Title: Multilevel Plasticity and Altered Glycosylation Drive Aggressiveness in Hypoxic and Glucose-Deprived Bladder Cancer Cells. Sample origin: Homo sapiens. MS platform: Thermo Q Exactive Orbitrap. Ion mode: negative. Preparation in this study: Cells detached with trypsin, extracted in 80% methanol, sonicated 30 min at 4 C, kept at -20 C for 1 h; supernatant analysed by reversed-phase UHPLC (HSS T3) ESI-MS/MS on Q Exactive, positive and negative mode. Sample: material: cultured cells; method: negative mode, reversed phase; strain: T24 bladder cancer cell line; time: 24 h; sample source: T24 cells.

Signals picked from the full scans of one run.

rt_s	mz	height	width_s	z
140	174.9476	1.3e5	22	-
140	187.8538	7.7e4	17	-
140	332.7959	7.2e4	21	-
141	289.8865	8.2e4	54	-
141	310.9506	7.6e4	12	-
141	311.8711	6.4e4	11	-
141	225.9094	5.7e4	14	-
143	145.0864	2.1e5	16	-
143	87.9243	1.7e5	288	-
143	174.9680	1.4e5	70	-
144	137.0238	1.7e5	38	-
145	178.0507	3.0e5	7	-
145	326.8525	1.5e5	131	-
145	203.0926	1.5e5	17	-
145	302.8269	6.5e4	8	-
145	80.9738	6.2e4	25	-
145	387.8602	5.9e4	8	-
147	239.0602	1.9e5	13	-
147	157.0501	9.1e4	21	-
148	143.0708	3.6e5	42	-
148	214.8913	1.1e5	8	-
148	296.8313	8.2e4	56	-
148	299.8361	7.8e4	59	-
148	310.9035	7.3e4	13	-
148	208.0982	6.9e4	14	-
148	150.9149	6.9e4	12	-
148	311.8344	6.5e4	30	-
149	324.8802	6.2e4	21	-
151	226.9185	1.8e5	246	-
151	178.9922	1.6e5	14	-
151	305.9106	7.8e4	7	-
151	369.8735	7.3e4	20	-
151	99.0078	6.7e4	13	-
151	454.8219	6.3e4	18	-
151	222.8995	5.9e4	22	-
151	139.9775	5.5e4	9	-
152	178.9856	1.2e5	34	-
152	174.9702	1.1e5	14	-
152	214.8913	1.0e5	16	-
152	199.8944	5.1e4	14	-
153	84.9896	1.5e5	34	-
153	277.9159	7.2e4	29	-
156	354.9770	4.3e5	7	-
156	339.0045	2.8e5	7	-
156	343.0263	2.6e5	7	-
156	315.0315	2.0e5	7	-
156	361.9387	1.4e5	7	-
156	217.1084	8.8e4	5	-
156	150.9930	6.8e4	14	-
156	140.0711	6.6e4	9	-
156	220.8965	5.5e4	13	-
157	277.0338	2.0e5	7	-
157	185.0819	2.0e5	16	-
157	344.9482	1.3e5	5	-
157	213.9641	1.1e5	8	-
157	316.8253	7.8e4	54	-
157	132.0741	5.4e4	7	-
158	205.1083	1.1e5	10	-
160	253.0760	2.6e5	8	-
160	167.0381	8.8e4	14	-
161	296.9486	1.0e5	156	-
161	163.8724	6.9e4	21	-
161	212.9584	6.9e4	24	-
161	311.8594	6.2e4	13	-
162	273.0077	2.6e5	7	-
162	257.0351	1.5e5	5	-
162	195.0638	1.1e5	5	-
162	187.8522	9.2e4	22	-
162	115.0756	8.7e4	12	-
162	120.8980	7.9e4	37	-
162	111.0079	7.9e4	5	-
162	216.8853	7.6e4	32	-
162	190.9433	7.4e4	39	-
162	283.8762	6.9e4	20	-
162	137.0349	6.0e4	13	-
164	441.1895	5.0e5	5	-
164	318.8942	1.4e5	59	-
164	199.0976	1.2e5	56	-
164	155.0709	7.4e4	22	-
164	161.8843	6.7e4	21	-
164	144.9088	6.2e4	9	-
164	127.8695	6.0e4	10	-
164	320.9029	5.9e4	9	-
165	259.0283	1.9e5	5	-
165	135.0445	1.4e5	30	-
165	187.8682	6.8e4	18	-
165	101.9240	6.2e4	43	-
165	187.0136	5.8e4	7	-
166	174.9628	1.1e5	194	-
166	150.9721	6.6e4	39	-
168	211.0978	2.2e5	10	-
168	122.9872	1.7e5	177	-
168	179.0346	1.7e5	13	-
168	168.0299	1.2e5	16	-
168	296.8406	9.1e4	166	-
168	146.0242	6.7e4	25	-
169	152.8945	7.3e4	88	-
169	191.8622	6.0e4	12	-
170	187.8767	1.0e5	72	-
170	149.0238	8.8e4	14	-
170	146.9480	7.4e4	14	-
170	376.8523	7.3e4	17	-
170	185.9391	7.1e4	25	-
170	187.7923	6.8e4	55	-
170	150.9928	6.3e4	14	-
170	274.8914	6.0e4	13	-
172	240.8796	3.1e5	177	-
172	261.1353	2.5e5	5	-
172	127.0757	2.1e5	11	-
172	175.0974	9.6e4	18	-
172	229.1350	8.7e4	7	-
172	127.8806	7.2e4	18	-
173	176.9690	6.4e4	17	-
174	229.9595	2.6e5	189	-
174	165.0554	2.5e5	5	-
174	178.9924	1.6e5	51	-
174	178.9695	1.2e5	174	-
174	268.8748	1.0e5	167	-
174	214.8694	7.7e4	18	-
174	248.9132	6.1e4	16	-
174	189.8491	5.9e4	14	-
174	129.0186	5.8e4	9	-
174	214.7961	5.8e4	22	-
176	174.9477	1.4e5	58	-
176	168.9890	7.8e4	16	-
176	225.8978	6.1e4	20	-
176	324.7919	5.9e4	8	-
177	178.9624	1.4e5	12	-
177	321.8736	9.3e4	192	-
177	201.1132	7.8e4	7	-
178	369.8734	7.6e4	18	-
178	212.9583	6.7e4	28	-
178	455.7925	6.0e4	17	-
179	278.9031	3.7e5	172	-
179	145.0864	2.6e5	12	-
179	178.9856	1.4e5	39	-
179	174.9689	1.3e5	28	-
179	214.8911	1.2e5	8	-
179	297.9319	9.1e4	127	-
179	270.9131	9.0e4	89	-
179	146.9442	8.2e4	279	-
179	386.8108	6.1e4	25	-
181	242.8764	1.1e5	218	-
181	534.8063	9.9e4	194	-
181	177.9663	6.0e4	25	-
182	311.8597	7.6e4	16	-
182	324.8801	7.4e4	18	-
183	303.0183	1.2e5	17	-
183	449.8489	8.2e4	16	-
183	287.0459	7.9e4	7	-
183	294.8801	7.8e4	20	-
183	192.9497	6.2e4	16	-
185	182.9546	5.5e5	221	-
185	167.9727	3.4e5	208	-
185	210.9624	2.4e5	173	-
185	214.8632	1.2e5	77	-
185	322.8921	9.7e4	181	-
185	146.9282	8.2e4	64	-
185	190.9135	8.1e4	83	-
185	187.8684	7.6e4	34	-
185	187.9289	7.5e4	12	-
185	164.9341	6.8e4	10	-
185	150.9723	6.6e4	21	-
185	264.8822	5.6e4	8	-
186	210.9499	5.8e5	221	-
186	200.9654	3.0e5	226	-
186	189.1131	2.6e5	9	-
186	178.9647	1.9e5	31	-
186	456.7894	1.7e5	198	-
186	174.9428	1.4e5	93	-
186	195.8882	7.3e4	24	-
186	277.9158	6.5e4	17	-
187	154.0869	3.6e5	9	-
187	236.9689	1.4e5	189	-
187	148.9424	7.0e4	63	-
187	161.9330	6.6e4	38	-
187	283.8763	6.2e4	14	-
189	219.1758	7.9e4	25	-
190	228.0251	5.7e5	5	-
190	287.0234	4.8e5	5	-
190	271.0511	3.9e5	5	-
190	281.0109	3.8e5	9	-
190	209.0797	2.7e5	5	-
190	275.0728	2.1e5	5	-
190	276.9946	1.9e5	5	-
190	289.7965	1.8e5	239	-
190	125.0965	1.4e5	5	-
190	437.8145	6.1e4	9	-
190	376.8523	6.0e4	14	-
191	324.8472	1.4e5	233	-
191	230.9645	9.3e4	152	-
191	123.0080	7.2e4	9	-
191	129.9906	7.0e4	14	-
193	253.0761	1.3e5	8	-
193	235.9610	1.3e5	222	-
193	214.8912	1.0e5	9	-
193	310.9033	7.1e4	8	-
193	197.8081	6.5e4	18	-
194	316.8022	2.2e5	217	-
194	267.9222	1.4e5	179	-
194	79.9563	1.3e5	290	-
194	183.1025	1.2e5	59	-
194	316.8156	7.9e4	91	-
194	248.9139	6.4e4	5	-
195	173.1181	4.9e5	7	-
195	242.0409	3.9e5	5	-
195	146.0242	8.1e4	8	-
195	384.8484	7.9e4	90	-
195	424.7847	7.6e4	27	-
195	193.8770	7.5e4	9	-
195	274.8914	7.0e4	18	-
195	155.0264	5.7e4	7	-
197	332.2204	3.9e5	5	-
197	329.1916	2.8e5	5	-
197	290.8625	1.0e5	190	-
197	174.8940	8.2e4	55	-
197	222.8996	6.2e4	9	-
198	336.8599	3.8e5	207	-
198	197.0820	8.3e4	7	-
198	332.7957	7.7e4	52	-
198	264.9643	6.8e4	30	-
198	231.8717	6.5e4	17	-
199	155.1073	2.1e5	8	-
199	190.9354	9.2e4	67	-
199	225.9093	8.4e4	59	-
199	317.8025	7.6e4	88	-
199	295.9170	6.6e4	5	-
200	191.9324	2.5e5	269	-
200	279.8625	1.1e5	178	-
200	317.0340	9.0e4	12	-
202	258.1719	1.9e5	5	-
202	98.9550	7.2e4	17	-
203	227.0930	3.8e5	7	-
203	275.0460	1.9e5	8	-
203	181.0539	1.2e5	8	-
203	177.9663	7.4e4	20	-
204	245.0124	3.0e5	8	-
204	252.8303	1.1e5	267	-
204	233.0617	1.1e5	5	-
204	257.1039	9.4e4	5	-
204	333.7928	8.1e4	147	-
204	165.9395	7.9e4	65	-
204	121.9059	7.9e4	10	-
206	267.8988	2.3e5	183	-
206	266.9607	1.8e5	7	-
206	250.9882	1.7e5	8	-
206	255.0100	1.2e5	5	-
206	155.0709	1.0e5	13	-
206	299.8254	1.0e5	238	-
206	256.8390	8.6e4	199	-
206	159.0659	8.5e4	9	-
206	212.9583	8.1e4	58	-
206	305.9185	6.1e4	7	-
207	178.9864	1.1e5	25	-
207	123.0080	8.1e4	12	-
207	226.8624	8.0e4	24	-
208	185.9390	7.8e4	20	-
210	280.9989	1.4e5	7	-
210	229.9645	6.6e4	13	-
211	326.8311	2.1e5	193	-
211	317.8232	1.3e5	194	-
211	296.9712	1.1e5	5	-
211	75.0076	6.8e4	87	-
211	283.8760	6.6e4	10	-
212	298.8361	5.0e5	249	1
212	151.0395	3.5e5	20	-
212	328.8861	1.1e5	152	-
212	268.9196	9.6e4	183	-
212	198.9076	8.8e4	64	-
212	295.8939	7.1e4	8	-
212	335.8827	5.8e4	10	-
214	280.9417	3.9e5	187	-
214	380.8670	3.1e5	181	-
214	238.9576	1.6e5	172	-
214	112.9907	1.5e5	14	-
214	226.9659	1.4e5	440	-
214	174.9691	1.2e5	61	-
214	289.9387	1.0e5	195	-
214	240.8302	7.2e4	9	-
214	205.9356	6.5e4	10	-
214	195.9391	6.4e4	20	-
214	310.9317	6.3e4	10	-
214	214.7961	5.6e4	13	-
215	270.9637	3.8e5	13	-
215	300.8911	3.8e5	192	-
215	218.9652	3.5e5	16	-
215	278.8542	1.5e5	267	-
215	269.9370	1.4e5	185	-
215	220.9626	1.3e5	10	-
215	242.9171	1.2e5	235	-
215	317.8813	9.6e4	116	-
215	438.8236	8.8e4	96	-
215	356.8933	7.9e4	111	-
215	174.9333	6.3e4	11	-
216	166.9934	4.8e5	14	-
216	348.9752	4.4e5	8	-
216	227.9741	2.6e5	13	-
216	321.8902	1.7e5	266	-
216	282.9144	1.5e5	12	-
216	343.8215	1.4e5	207	-
216	396.8391	1.4e5	172	-
216	156.9389	1.1e5	216	-
216	210.9838	1.1e5	10	-
216	328.9199	1.1e5	9	-
216	313.8217	6.1e4	12	-
217	298.9588	2.1e5	16	-
217	312.9478	1.6e5	13	-
217	284.9189	1.4e5	178	-
219	272.8838	1.3e5	194	-
219	348.9412	1.2e5	17	-
219	320.9030	9.7e4	222	-
219	163.0396	9.0e4	13	-
219	294.8800	6.7e4	9	-
219	146.9279	6.3e4	10	-
220	193.0506	2.7e5	8	-
220	253.0760	1.1e5	5	-
220	272.9598	8.8e4	27	-
220	192.9496	5.9e4	12	-
221	150.0014	2.2e5	59	-
221	159.9816	7.5e4	39	-
221	538.7488	7.2e4	26	-
221	449.8493	7.0e4	25	-
223	259.0283	2.2e5	5	-
223	289.0616	1.3e5	5	-
223	312.9139	1.2e5	198	-
223	214.8912	1.1e5	20	-
223	155.0264	6.6e4	22	-
224	185.0818	2.6e5	9	-
224	244.9861	2.5e5	14	-
224	370.8392	1.4e5	191	-
224	178.9854	1.1e5	12	-
224	301.0617	9.9e4	10	-
224	187.9417	9.3e4	136	-
224	101.9240	6.8e4	69	-
224	307.9382	6.5e4	14	-
225	147.9385	1.8e5	275	-
225	325.8344	1.5e5	271	-
225	317.0339	1.4e5	12	-
225	242.9085	1.3e5	262	-
225	368.8445	1.0e5	181	-
225	264.9642	7.5e4	42	-
225	195.8882	7.4e4	8	-
225	316.8260	7.3e4	31	-
225	187.8764	7.3e4	10	-
225	265.8520	7.2e4	12	-
225	146.9480	6.6e4	20	-
225	134.0465	6.0e4	12	-
227	188.9330	5.2e5	297	-
227	105.9350	2.1e5	316	-
227	205.9234	1.9e5	268	-
227	397.8569	9.7e4	175	-
227	180.9889	9.3e4	14	-
228	176.9603	1.5e5	143	-
228	178.9633	1.4e5	33	-
228	196.9843	1.2e5	20	-
228	214.8619	1.0e5	21	-
228	168.8752	9.8e4	18	-
228	270.9131	8.2e4	31	-
228	305.9105	7.9e4	42	-
228	122.0321	5.8e4	12	-
229	335.8631	3.5e5	268	-
229	178.9925	1.0e5	7	-
229	362.8759	6.9e4	8	-
229	207.9763	6.7e4	10	-
231	272.1878	3.3e5	7	-
231	252.9948	2.3e5	10	-
231	328.0865	2.0e5	6	-
231	187.1339	2.0e5	9	-
231	358.1197	9.7e4	5	-
231	189.8706	7.9e4	23	-
231	299.8365	6.9e4	13	-
232	231.9321	3.0e5	296	-
232	214.8911	1.1e5	14	-
232	226.9814	8.6e4	12	-
233	526.1673	4.3e5	6	1
233	326.9047	8.1e4	33	-
234	239.0931	5.7e5	9	-
234	151.1123	1.3e5	5	-
234	296.8313	8.4e4	115	-
234	187.9292	7.7e4	106	-
234	226.8624	6.4e4	27	-
236	315.8262	3.9e5	245	-
236	173.1181	3.7e5	8	-
236	287.7995	2.7e5	206	-
236	306.8697	2.3e5	253	-
236	178.9899	1.3e5	31	-
236	214.8984	1.1e5	93	-
236	464.8237	1.0e5	102	-
236	316.8156	8.0e4	35	-
236	194.9898	8.0e4	35	-
236	199.8944	7.0e4	35	-
237	176.9519	1.3e5	377	-
237	157.8626	7.6e4	50	-
238	185.1182	4.2e5	8	-
238	236.0968	2.7e5	7	-
238	314.8186	2.1e5	194	-
238	297.8390	1.8e5	275	-
238	278.9435	1.8e5	209	-
238	147.9415	1.7e5	274	-
238	342.8246	1.5e5	233	-
